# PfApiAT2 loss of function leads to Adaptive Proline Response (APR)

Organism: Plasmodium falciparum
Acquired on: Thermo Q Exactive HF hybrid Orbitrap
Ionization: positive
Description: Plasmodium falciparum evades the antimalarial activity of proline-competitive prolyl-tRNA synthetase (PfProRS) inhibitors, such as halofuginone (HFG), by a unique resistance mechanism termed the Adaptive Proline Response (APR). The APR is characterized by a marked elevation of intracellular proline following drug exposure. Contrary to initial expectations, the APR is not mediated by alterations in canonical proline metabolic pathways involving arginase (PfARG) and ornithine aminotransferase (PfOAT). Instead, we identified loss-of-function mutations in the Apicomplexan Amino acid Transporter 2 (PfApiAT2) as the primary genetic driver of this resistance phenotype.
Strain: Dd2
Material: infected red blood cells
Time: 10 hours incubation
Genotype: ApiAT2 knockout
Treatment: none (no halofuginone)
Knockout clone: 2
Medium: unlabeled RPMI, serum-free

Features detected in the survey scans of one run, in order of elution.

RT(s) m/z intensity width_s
464 796.612 2.5e5 2
464 374.808 1.5e6 4
464 380.774 1.4e6 5
464 528.755 6.8e5 4
464 626.691 6.3e5 3
464 444.793 5.9e5 5
464 126.921 5.1e5 5
464 429.850 5.0e5 3
464 513.812 4.8e5 2
464 710.652 4.7e5 3
464 546.727 3.1e5 3
464 794.613 3.1e5 3
464 778.640 3.1e5 4
464 532.723 3.1e5 6
465 442.795 1.6e6 5
465 294.843 8.3e5 4
465 382.772 5.2e5 5
465 413.876 3.0e5 3
465 632.657 3.0e5 4
465 329.915 7.9e5 4
465 102.055 5.7e5 5
465 210.882 4.7e5 4
465 84.044 4.1e5 4
465 597.773 3.9e5 3
465 207.998 8.6e5 5
465 562.326 3.6e5 4
465 201.089 3.5e5 17
466 245.954 1.1e6 4
466 497.838 2.7e5 3
467 195.977 9.1e5 5
467 120.066 6.3e5 5
468 215.139 1.5e6 3
469 123.056 1.4e6 1
469 181.961 1.2e6 4
469 118.065 6.3e5 4
469 348.826 2.7e5 6
469 466.329 2.6e5 4
469 264.865 4.0e5 7
469 504.285 3.8e5 4
470 106.050 9.7e5 4
470 165.988 5.3e5 4
470 90.091 3.1e5 6
470 144.982 1.6e6 8
470 186.213 4.0e5 5
470 150.112 1.3e6 2
470 146.980 7.3e5 9
470 188.068 4.9e5 4
471 90.977 3.0e5 4
471 118.065 6.7e5 1
471 212.843 3.5e5 4
471 150.112 1.3e6 2
471 180.904 1.2e6 10
471 196.868 4.1e5 5
472 548.348 4.0e5 4
472 171.005 3.1e5 4
472 180.894 2.5e5 8
472 164.128 7.1e5 5
472 124.087 7.0e5 5
472 242.925 5.5e5 9
472 118.086 5.5e5 13
472 510.392 4.6e5 3
472 161.011 3.4e5 4
472 293.053 7.6e5 4
472 534.295 5.3e5 4
472 186.214 4.5e5 5
473 496.339 4.5e5 4
473 186.213 4.3e5 7
473 214.081 2.8e5 14
473 175.108 4.5e5 3
473 214.100 2.8e5 32
474 246.170 1.8e6 4
474 200.085 1.1e6 4
474 124.087 6.9e5 2
474 131.162 4.8e5 14
474 186.230 4.5e5 16
474 184.090 1.9e6 4
474 118.065 7.1e5 6
475 222.046 5.5e5 3
475 508.376 3.1e5 4
475 90.977 5.4e5 10
476 142.948 1.1e6 12
476 386.025 1.1e6 6
476 124.087 8.0e5 3
476 83.060 5.9e5 9
476 408.007 5.2e5 6
476 120.102 4.9e5 9
476 186.228 4.3e5 9
476 546.332 4.1e5 4
476 294.037 3.5e5 4
476 392.033 3.4e5 6
476 288.289 2.7e5 15
476 370.051 1.4e6 7
476 165.966 5.4e5 3
476 164.930 4.5e5 10
477 84.911 5.2e5 2
477 149.993 3.4e5 3
477 214.079 3.0e5 21
477 798.539 2.6e5 1
477 90.055 1.9e6 4
477 134.019 3.8e5 4
478 410.410 5.5e5 4
478 90.091 7.8e5 3
478 84.911 6.6e5 4
478 132.065 4.8e5 2
478 86.909 2.9e5 5
479 186.213 4.0e5 5
479 520.316 1.4e6 3
479 504.342 4.6e5 3
479 390.010 4.0e5 3
479 374.036 3.4e5 3
480 316.072 4.4e5 3
480 195.080 4.2e5 3
480 482.360 1.1e6 4
480 352.054 9.9e5 4
480 179.048 8.6e5 4
480 327.129 7.4e5 3
480 368.028 7.3e5 3
480 147.076 4.9e5 5
480 233.035 3.3e5 2
480 248.169 2.7e5 14
480 187.218 2.5e5 10
480 591.072 3.2e5 3
481 90.091 1.5e6 3
481 384.394 6.5e5 4
481 575.097 5.4e5 2
481 74.096 2.1e6 5
481 559.123 6.6e5 2
481 568.170 3.8e5 5
481 320.135 2.5e5 1
482 99.090 3.4e5 2
482 351.056 2.8e5 4
482 553.116 4.9e5 3
482 323.009 3.9e5 3
482 249.071 4.1e5 8
483 370.163 1.3e6 3
483 546.189 8.7e5 4
483 374.155 4.5e5 3
483 88.075 2.6e5 2
483 414.234 2.5e5 4
483 797.221 4.8e5 2
483 281.055 4.3e5 6
483 761.263 4.0e5 2
483 636.334 3.8e5 3
483 283.143 3.3e5 5
483 740.284 5.3e5 3
483 242.113 4.8e5 5
483 776.241 3.6e5 5
484 215.089 3.0e5 39
484 99.091 7.4e5 3
484 586.168 3.7e5 5
484 753.257 2.1e6 3
484 775.240 1.2e6 4
484 715.302 1.2e6 2
484 518.159 8.9e5 3
484 284.163 7.8e5 7
484 760.268 6.7e5 5
484 81.919 5.1e5 3
484 131.118 5.0e5 5
484 238.687 5.0e5 5
484 239.529 4.9e5 5
484 263.092 7.9e5 6
484 152.036 4.1e5 3
485 76.039 8.0e5 3
485 99.091 6.5e5 1
485 264.087 5.1e5 5
485 371.158 4.8e5 3
485 777.238 3.1e5 2
485 469.195 7.2e5 2
486 116.034 4.1e5 3
486 279.098 2.7e5 6
486 781.248 6.4e5 3
486 483.211 4.2e5 3
486 539.139 3.2e5 6
486 130.080 2.9e5 2
486 351.056 2.8e5 2
486 84.081 2.2e6 1
486 302.114 7.9e5 6
486 186.212 2.8e5 2
486 155.042 1.1e6 5
486 106.086 5.3e5 3
486 149.023 3.4e5 8
487 134.117 1.2e6 3
487 543.150 1.2e6 2
487 559.123 1.0e6 2
487 87.055 5.2e5 5
487 88.039 2.9e5 2
487 74.096 2.1e6 2
487 301.041 8.0e5 3
487 575.097 4.3e5 2
487 320.135 2.6e5 1
487 171.016 3.8e5 3
487 152.068 2.1e6 1
487 90.977 4.7e5 8
488 434.130 5.6e5 2
488 343.161 4.1e5 4
488 192.998 3.2e5 4
488 186.228 3.0e5 4
488 102.128 3.3e5 9
488 325.110 2.9e5 2
488 190.024 1.5e6 2
488 124.087 1.1e6 3
488 177.024 5.5e5 4
488 168.042 5.0e5 2
488 186.213 3.7e5 3
488 356.363 3.6e5 5
488 370.051 2.4e5 6
489 214.100 2.9e5 8
489 269.053 6.4e5 3
489 291.035 3.8e5 3
489 302.134 3.6e5 3
490 275.061 7.4e5 3
490 186.230 3.3e5 6
490 289.076 9.8e5 4
491 123.081 4.8e5 14
491 151.048 1.4e6 4
491 252.095 1.3e6 3
491 152.032 1.2e6 4
491 230.113 9.9e5 4
491 167.021 4.5e5 4
491 305.050 4.1e5 4
491 157.097 3.0e5 5
491 144.982 1.2e6 6
491 160.034 8.4e5 2
491 101.071 4.1e5 5
491 316.150 2.7e5 4
491 200.128 2.5e5 3
491 84.044 5.8e5 4
491 71.068 2.9e5 2
492 146.165 7.8e5 9
492 207.014 9.1e5 5
493 191.040 1.6e6 5
493 227.063 3.0e5 6
493 354.168 3.6e5 6
493 205.082 1.0e6 6
493 222.988 4.2e5 4
493 186.230 3.2e5 3
494 127.050 4.1e5 5
494 328.085 2.6e5 4
494 156.042 2.6e5 3
494 214.081 2.7e5 7
494 76.076 3.0e5 4
495 142.948 1.4e6 9
495 332.075 8.1e5 6
495 164.930 5.3e5 6
495 365.066 5.0e5 4
495 298.082 4.7e5 3
495 435.128 4.0e5 3
495 279.993 3.5e5 4
495 180.904 3.1e5 12
495 275.097 4.0e5 4
495 236.071 2.9e5 5
495 417.038 2.7e5 3
495 191.982 5.1e5 3
496 154.026 1.6e6 4
496 434.124 1.5e6 3
496 249.108 1.1e6 5
496 313.053 1.0e6 3
496 412.142 5.8e5 3
496 571.169 4.3e5 3
496 258.011 3.7e5 3
496 446.080 3.2e5 4
496 450.098 3.0e5 3
496 271.090 2.9e5 5
496 312.191 2.7e5 4
497 583.125 3.6e5 4
497 178.006 2.8e5 4
497 134.045 8.0e5 19
497 214.079 3.6e5 13
497 116.076 2.0e6 5
497 104.071 4.1e5 2
497 158.922 3.2e5 5
497 561.143 3.1e5 3
497 227.102 2.9e5 4
497 309.035 2.8e5 4
497 86.060 2.8e5 2
498 385.128 7.8e5 3
498 368.116 5.4e5 2
498 285.334 5.1e5 17
498 186.213 4.2e5 11
498 107.070 2.9e5 14
498 231.071 1.2e6 3
498 217.118 3.8e5 4
498 214.099 2.4e5 6
500 144.982 1.5e6 11
500 125.084 6.0e5 8
500 212.074 2.6e5 39
500 206.140 2.0e6 8
500 186.112 2.0e6 3
500 146.165 1.4e6 7
500 165.113 7.8e5 8
500 118.086 7.5e5 8
500 188.105 5.1e5 3
500 225.063 4.5e5 3
500 186.213 4.3e5 10
500 123.081 5.1e5 4
501 83.060 5.5e5 3
501 186.214 3.8e5 2
501 214.079 3.3e5 11
501 230.140 2.4e5 9
502 247.177 1.2e6 8
502 268.051 5.1e5 4
502 124.083 3.3e5 4
502 186.228 3.2e5 5
502 203.220 3.0e5 11
502 189.113 2.9e5 2
502 230.096 6.2e5 4
502 214.081 2.7e5 2
502 118.123 2.6e5 6
503 187.218 2.6e5 12
503 306.129 8.5e5 6
503 216.096 2.7e5 4
504 186.230 4.9e5 8
504 324.058 3.1e5 4
504 90.977 3.1e5 17
504 141.958 2.5e5 2
505 293.206 5.7e5 3
505 249.184 3.1e5 3
506 243.183 1.5e6 3
506 123.081 6.6e5 7
506 207.206 3.5e5 2
506 245.180 4.5e5 4
506 102.092 3.8e5 14
506 276.118 3.4e5 5
507 302.134 1.0e6 3
507 172.030 3.0e5 5
507 90.055 9.0e5 4
507 263.146 2.7e5 2
508 136.048 1.1e6 4
508 114.066 3.0e5 2
508 104.119 3.4e5 1
508 104.085 2.5e5 6
509 133.074 5.2e5 4
509 152.022 4.4e5 5
509 343.197 4.0e5 3
510 186.213 4.4e5 3
510 146.980 8.1e5 6
510 83.060 4.6e5 3
510 123.081 6.4e5 2
511 144.982 1.7e6 4
511 253.121 1.1e6 3
511 102.128 4.1e5 137
511 187.218 2.6e5 2
511 105.111 1.6e6 1
511 118.065 7.9e5 42
511 123.081 7.1e5 1
511 213.048 6.9e5 5
511 186.213 5.5e5 6
511 186.228 4.8e5 7
511 156.029 3.5e5 5
511 275.103 2.6e5 3
511 173.056 6.9e5 5
512 170.092 2.7e5 5
512 132.077 1.4e6 2
512 83.060 5.0e5 6
513 185.115 3.0e5 13
513 118.086 1.0e6 5
513 123.081 7.3e5 2
513 187.218 2.6e5 2
514 146.165 1.8e6 24
514 118.086 1.3e6 2
514 160.097 1.2e6 4
514 146.980 8.2e5 7
514 198.052 3.4e5 4
515 216.063 8.1e5 4
515 238.045 2.5e5 4
515 70.065 2.8e5 1
516 144.982 2.0e6 9
516 167.013 3.0e5 15
517 203.102 7.2e5 4
517 118.087 1.3e6 1
517 163.123 8.0e5 4
517 186.214 5.1e5 3
517 187.218 2.5e5 4
517 173.092 1.6e6 4
517 248.087 6.1e5 6
517 118.086 1.2e6 2
517 186.213 5.6e5 11
518 123.081 7.4e5 7
518 70.065 3.1e5 2
519 112.051 2.8e5 9
519 75.100 3.6e5 29
519 187.218 2.4e5 1
519 184.986 2.1e6 15
519 161.969 5.6e5 9
520 143.959 1.1e6 17
520 140.996 7.2e5 14
520 139.988 6.6e5 14
520 145.954 4.2e5 7
520 142.991 3.4e5 7
520 255.100 2.8e5 4
520 226.012 4.1e5 12
520 118.065 7.6e5 6
520 276.155 4.6e5 4
520 104.071 3.6e5 13
521 144.982 1.8e6 1
521 262.164 8.7e5 4
521 83.060 5.4e5 44
522 130.017 1.0e6 1
522 440.138 7.0e5 12
522 112.006 9.3e5 1
